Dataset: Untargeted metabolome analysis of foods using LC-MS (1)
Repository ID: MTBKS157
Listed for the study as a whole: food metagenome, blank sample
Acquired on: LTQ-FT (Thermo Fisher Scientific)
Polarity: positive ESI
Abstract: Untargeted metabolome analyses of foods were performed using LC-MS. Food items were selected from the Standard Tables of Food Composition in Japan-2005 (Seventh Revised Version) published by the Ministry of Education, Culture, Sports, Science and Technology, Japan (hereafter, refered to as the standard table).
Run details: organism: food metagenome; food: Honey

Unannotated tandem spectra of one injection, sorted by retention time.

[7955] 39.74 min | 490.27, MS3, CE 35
{"peak_list": [
  {"moz": 473.1761, "ab": 3.13},
  {"moz": 472.4308, "ab": 41.94},
  {"moz": 461.9461, "ab": 6.94},
  {"moz": 454.3337, "ab": 17.80},
  {"moz": 424.3894, "ab": 100.00},
  {"moz": 402.1342, "ab": 3.06},
  {"moz": 346.3785, "ab": 3.17},
  {"moz": 327.9920, "ab": 11.46},
  {"moz": 310.2484, "ab": 20.74},
  {"moz": 308.9667, "ab": 5.17},
  {"moz": 248.1797, "ab": 3.28},
  {"moz": 233.2244, "ab": 4.00}
]}

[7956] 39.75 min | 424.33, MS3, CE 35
{"peak_list": [
  {"moz": 406.3241, "ab": 29.03},
  {"moz": 311.3044, "ab": 13.53},
  {"moz": 293.1839, "ab": 100.00},
  {"moz": 265.1521, "ab": 32.28},
  {"moz": 247.1560, "ab": 5.47},
  {"moz": 243.1750, "ab": 3.35}
]}

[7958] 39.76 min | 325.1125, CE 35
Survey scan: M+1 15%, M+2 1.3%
{"peak_list": [
  {"moz": 307.1293, "ab": 23.72},
  {"moz": 289.0868, "ab": 100.00},
  {"moz": 271.0645, "ab": 32.32},
  {"moz": 269.2468, "ab": 55.81},
  {"moz": 268.1723, "ab": 71.58},
  {"moz": 258.9607, "ab": 9.59},
  {"moz": 252.8968, "ab": 8.73},
  {"moz": 246.9352, "ab": 4.66},
  {"moz": 244.1215, "ab": 4.45},
  {"moz": 212.1497, "ab": 5.38},
  {"moz": 210.9850, "ab": 4.20},
  {"moz": 162.9268, "ab": 13.94},
  {"moz": 144.9223, "ab": 11.82},
  {"moz": 126.8811, "ab": 5.88}
]}

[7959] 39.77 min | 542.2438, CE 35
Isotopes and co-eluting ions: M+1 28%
{"peak_list": [
  {"moz": 524.2466, "ab": 17.50},
  {"moz": 507.0580, "ab": 100.00},
  {"moz": 489.1240, "ab": 80.47},
  {"moz": 452.8822, "ab": 6.81}
]}

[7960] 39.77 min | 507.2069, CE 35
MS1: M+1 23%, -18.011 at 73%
{"peak_list": [
  {"moz": 501.0652, "ab": 10.60},
  {"moz": 499.8058, "ab": 4.55},
  {"moz": 492.0973, "ab": 3.38},
  {"moz": 491.2000, "ab": 100.00},
  {"moz": 490.1786, "ab": 26.46},
  {"moz": 473.2842, "ab": 19.38},
  {"moz": 472.2621, "ab": 6.05},
  {"moz": 455.1658, "ab": 6.42},
  {"moz": 425.2273, "ab": 22.80},
  {"moz": 424.2252, "ab": 42.24},
  {"moz": 389.2618, "ab": 3.42},
  {"moz": 347.0666, "ab": 12.29},
  {"moz": 329.1435, "ab": 6.75},
  {"moz": 311.2582, "ab": 7.43}
]}

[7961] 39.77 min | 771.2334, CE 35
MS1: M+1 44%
{"peak_list": [
  {"moz": 625.1182, "ab": 100.00},
  {"moz": 609.2038, "ab": 14.29},
  {"moz": 463.1904, "ab": 37.94}
]}

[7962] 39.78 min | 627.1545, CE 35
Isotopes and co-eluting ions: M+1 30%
{"peak_list": [
  {"moz": 609.3601, "ab": 100.00},
  {"moz": 608.3333, "ab": 60.64},
  {"moz": 591.3688, "ab": 72.61},
  {"moz": 590.3201, "ab": 55.13},
  {"moz": 579.9532, "ab": 17.50},
  {"moz": 573.3994, "ab": 21.39},
  {"moz": 572.1484, "ab": 15.58},
  {"moz": 555.4404, "ab": 27.37},
  {"moz": 537.2896, "ab": 13.57},
  {"moz": 521.7822, "ab": 10.03},
  {"moz": 483.8353, "ab": 10.19},
  {"moz": 465.3577, "ab": 53.03},
  {"moz": 464.5520, "ab": 43.87},
  {"moz": 303.2176, "ab": 75.73}
]}

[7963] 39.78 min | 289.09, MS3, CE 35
{"peak_list": [
  {"moz": 271.0862, "ab": 41.63},
  {"moz": 261.1454, "ab": 80.62},
  {"moz": 253.1616, "ab": 100.00},
  {"moz": 223.0798, "ab": 61.77},
  {"moz": 203.2863, "ab": 12.43},
  {"moz": 144.9651, "ab": 18.15},
  {"moz": 127.0536, "ab": 15.32},
  {"moz": 121.3581, "ab": 56.98}
]}

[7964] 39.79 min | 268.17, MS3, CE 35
{"peak_list": [
  {"moz": 252.1507, "ab": 6.07},
  {"moz": 212.1192, "ab": 100.00}
]}

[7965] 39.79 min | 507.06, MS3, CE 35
{"peak_list": [
  {"moz": 489.4621, "ab": 100.00},
  {"moz": 248.6344, "ab": 26.64}
]}

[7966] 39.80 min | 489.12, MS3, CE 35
{"peak_list": [
  {"moz": 471.3528, "ab": 100.00},
  {"moz": 345.2557, "ab": 14.09},
  {"moz": 326.9166, "ab": 32.10},
  {"moz": 308.9431, "ab": 17.77},
  {"moz": 147.4322, "ab": 25.73},
  {"moz": 144.8542, "ab": 11.20}
]}

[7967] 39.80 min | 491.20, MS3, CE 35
{"peak_list": [
  {"moz": 473.4456, "ab": 74.07},
  {"moz": 472.5796, "ab": 18.86},
  {"moz": 463.5476, "ab": 15.52},
  {"moz": 455.0095, "ab": 33.03},
  {"moz": 445.3524, "ab": 14.06},
  {"moz": 431.1866, "ab": 12.83},
  {"moz": 425.7876, "ab": 19.36},
  {"moz": 425.1428, "ab": 100.00},
  {"moz": 381.1866, "ab": 17.09},
  {"moz": 371.0247, "ab": 10.38},
  {"moz": 360.3505, "ab": 16.82},
  {"moz": 329.3640, "ab": 43.12},
  {"moz": 327.3739, "ab": 15.45},
  {"moz": 283.2535, "ab": 16.02}
]}

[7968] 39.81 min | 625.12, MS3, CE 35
{"peak_list": [
  {"moz": 463.2696, "ab": 100.00},
  {"moz": 301.2089, "ab": 3.79}
]}

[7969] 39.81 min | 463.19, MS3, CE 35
{"peak_list": [
  {"moz": 301.1708, "ab": 100.00}
]}

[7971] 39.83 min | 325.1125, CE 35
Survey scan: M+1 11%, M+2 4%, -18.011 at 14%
{"peak_list": [
  {"moz": 307.0999, "ab": 18.07},
  {"moz": 288.8231, "ab": 86.43},
  {"moz": 271.0046, "ab": 19.56},
  {"moz": 269.2567, "ab": 33.40},
  {"moz": 268.1506, "ab": 100.00},
  {"moz": 258.9719, "ab": 12.48},
  {"moz": 258.2188, "ab": 4.69},
  {"moz": 253.0310, "ab": 9.89},
  {"moz": 229.1387, "ab": 3.01},
  {"moz": 212.1344, "ab": 3.73},
  {"moz": 162.8632, "ab": 13.56},
  {"moz": 144.8872, "ab": 4.69}
]}

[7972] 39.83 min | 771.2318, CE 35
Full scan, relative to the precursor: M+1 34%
{"peak_list": [
  {"moz": 752.5235, "ab": 4.17},
  {"moz": 625.1509, "ab": 100.00},
  {"moz": 609.1821, "ab": 17.42},
  {"moz": 463.1976, "ab": 29.71},
  {"moz": 301.1068, "ab": 3.80}
]}

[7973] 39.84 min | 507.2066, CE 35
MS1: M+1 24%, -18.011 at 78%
{"peak_list": [
  {"moz": 491.2487, "ab": 100.00},
  {"moz": 490.2391, "ab": 27.37},
  {"moz": 473.3430, "ab": 22.67},
  {"moz": 454.9026, "ab": 21.77},
  {"moz": 453.8710, "ab": 5.18},
  {"moz": 425.4310, "ab": 14.01},
  {"moz": 424.2968, "ab": 14.97},
  {"moz": 419.0153, "ab": 4.58},
  {"moz": 416.3109, "ab": 4.39},
  {"moz": 368.4347, "ab": 10.75},
  {"moz": 365.2833, "ab": 4.17},
  {"moz": 347.1950, "ab": 12.93},
  {"moz": 346.0337, "ab": 3.74},
  {"moz": 311.1378, "ab": 16.70}
]}

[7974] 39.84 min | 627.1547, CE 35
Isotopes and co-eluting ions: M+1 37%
{"peak_list": [
  {"moz": 609.1898, "ab": 95.36},
  {"moz": 608.2628, "ab": 56.35},
  {"moz": 603.1306, "ab": 11.49},
  {"moz": 591.4025, "ab": 39.09},
  {"moz": 590.2715, "ab": 17.32},
  {"moz": 580.1861, "ab": 7.35},
  {"moz": 573.3384, "ab": 14.99},
  {"moz": 507.5449, "ab": 8.26},
  {"moz": 465.1318, "ab": 100.00},
  {"moz": 463.2230, "ab": 12.27},
  {"moz": 460.5410, "ab": 11.37},
  {"moz": 454.5272, "ab": 8.94},
  {"moz": 446.8643, "ab": 38.48},
  {"moz": 303.1896, "ab": 29.52}
]}

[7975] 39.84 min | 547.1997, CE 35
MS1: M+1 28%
{"peak_list": [
  {"moz": 532.2397, "ab": 15.48},
  {"moz": 531.2982, "ab": 91.21},
  {"moz": 513.4600, "ab": 7.73},
  {"moz": 490.3318, "ab": 6.84},
  {"moz": 489.2837, "ab": 52.39},
  {"moz": 471.2001, "ab": 5.15},
  {"moz": 460.3416, "ab": 5.59},
  {"moz": 459.3307, "ab": 40.70},
  {"moz": 429.2631, "ab": 7.91},
  {"moz": 399.0381, "ab": 3.65},
  {"moz": 388.4102, "ab": 8.21},
  {"moz": 387.2285, "ab": 100.00},
  {"moz": 369.0882, "ab": 6.25}
]}

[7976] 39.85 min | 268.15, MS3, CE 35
{"peak_list": [
  {"moz": 252.3337, "ab": 4.06},
  {"moz": 212.0787, "ab": 100.00},
  {"moz": 121.0160, "ab": 3.96}
]}

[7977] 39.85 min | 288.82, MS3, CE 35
{"peak_list": [
  {"moz": 271.3239, "ab": 36.84},
  {"moz": 270.5603, "ab": 100.00},
  {"moz": 207.3240, "ab": 94.82}
]}

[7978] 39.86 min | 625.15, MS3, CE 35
{"peak_list": [
  {"moz": 463.1952, "ab": 100.00}
]}

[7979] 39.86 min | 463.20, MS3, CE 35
{"peak_list": [
  {"moz": 301.2203, "ab": 100.00}
]}

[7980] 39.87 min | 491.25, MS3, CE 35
{"peak_list": [
  {"moz": 473.1955, "ab": 69.87},
  {"moz": 455.2401, "ab": 57.47},
  {"moz": 437.3368, "ab": 14.28},
  {"moz": 432.1843, "ab": 16.21},
  {"moz": 414.6842, "ab": 21.20},
  {"moz": 360.2325, "ab": 12.90},
  {"moz": 347.2574, "ab": 44.63},
  {"moz": 329.2142, "ab": 39.94},
  {"moz": 310.9832, "ab": 100.00},
  {"moz": 291.0434, "ab": 16.54},
  {"moz": 275.2754, "ab": 15.23},
  {"moz": 269.1494, "ab": 17.44},
  {"moz": 185.1551, "ab": 14.00},
  {"moz": 167.0894, "ab": 17.85}
]}

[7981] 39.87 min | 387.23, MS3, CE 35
{"peak_list": [
  {"moz": 369.4197, "ab": 61.67},
  {"moz": 341.6229, "ab": 23.84},
  {"moz": 339.4077, "ab": 10.13},
  {"moz": 327.2345, "ab": 84.57},
  {"moz": 311.0893, "ab": 11.84},
  {"moz": 309.2664, "ab": 5.86},
  {"moz": 297.2949, "ab": 100.00},
  {"moz": 283.3428, "ab": 5.44},
  {"moz": 280.1500, "ab": 5.41},
  {"moz": 267.1973, "ab": 19.26},
  {"moz": 225.1419, "ab": 58.64}
]}

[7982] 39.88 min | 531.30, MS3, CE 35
{"peak_list": [
  {"moz": 513.3509, "ab": 100.00},
  {"moz": 501.5798, "ab": 46.92},
  {"moz": 475.6060, "ab": 3.39},
  {"moz": 471.3266, "ab": 55.42},
  {"moz": 441.3083, "ab": 12.38},
  {"moz": 411.2524, "ab": 42.94},
  {"moz": 388.1895, "ab": 12.04},
  {"moz": 387.2330, "ab": 89.89},
  {"moz": 370.3318, "ab": 4.54},
  {"moz": 369.4452, "ab": 27.64},
  {"moz": 213.0576, "ab": 8.34}
]}

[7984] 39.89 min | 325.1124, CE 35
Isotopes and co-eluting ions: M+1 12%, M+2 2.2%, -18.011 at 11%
{"peak_list": [
  {"moz": 306.9828, "ab": 17.00},
  {"moz": 288.8732, "ab": 100.00},
  {"moz": 271.1088, "ab": 22.75},
  {"moz": 269.1684, "ab": 39.04},
  {"moz": 268.1788, "ab": 87.45},
  {"moz": 259.0315, "ab": 12.52},
  {"moz": 252.8476, "ab": 3.73},
  {"moz": 199.0216, "ab": 3.15},
  {"moz": 162.9656, "ab": 9.34},
  {"moz": 144.8157, "ab": 3.81}
]}

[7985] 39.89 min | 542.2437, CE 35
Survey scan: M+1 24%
{"peak_list": [
  {"moz": 535.9552, "ab": 3.89},
  {"moz": 535.1198, "ab": 4.58},
  {"moz": 527.2509, "ab": 3.30},
  {"moz": 526.1861, "ab": 14.64},
  {"moz": 509.1003, "ab": 74.90},
  {"moz": 508.2341, "ab": 16.89},
  {"moz": 506.7944, "ab": 3.18},
  {"moz": 491.1496, "ab": 100.00},
  {"moz": 473.1915, "ab": 28.05},
  {"moz": 455.3210, "ab": 7.73},
  {"moz": 454.5427, "ab": 8.78},
  {"moz": 437.1725, "ab": 3.65},
  {"moz": 364.8886, "ab": 5.22},
  {"moz": 343.1169, "ab": 4.70}
]}

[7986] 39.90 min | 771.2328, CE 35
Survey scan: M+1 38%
{"peak_list": [
  {"moz": 753.3183, "ab": 5.55},
  {"moz": 625.2260, "ab": 100.00},
  {"moz": 608.9995, "ab": 16.92},
  {"moz": 463.0697, "ab": 33.89}
]}

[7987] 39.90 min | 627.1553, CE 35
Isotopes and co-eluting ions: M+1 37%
{"peak_list": [
  {"moz": 608.3384, "ab": 73.88},
  {"moz": 591.4932, "ab": 32.35},
  {"moz": 590.6014, "ab": 100.00},
  {"moz": 573.2768, "ab": 47.61},
  {"moz": 558.1582, "ab": 32.79},
  {"moz": 483.2919, "ab": 15.80},
  {"moz": 466.2010, "ab": 14.51},
  {"moz": 465.1896, "ab": 29.81},
  {"moz": 452.9074, "ab": 25.54},
  {"moz": 446.4941, "ab": 26.20},
  {"moz": 428.2075, "ab": 34.86},
  {"moz": 419.1337, "ab": 19.23},
  {"moz": 316.1951, "ab": 18.85},
  {"moz": 303.0707, "ab": 69.48}
]}
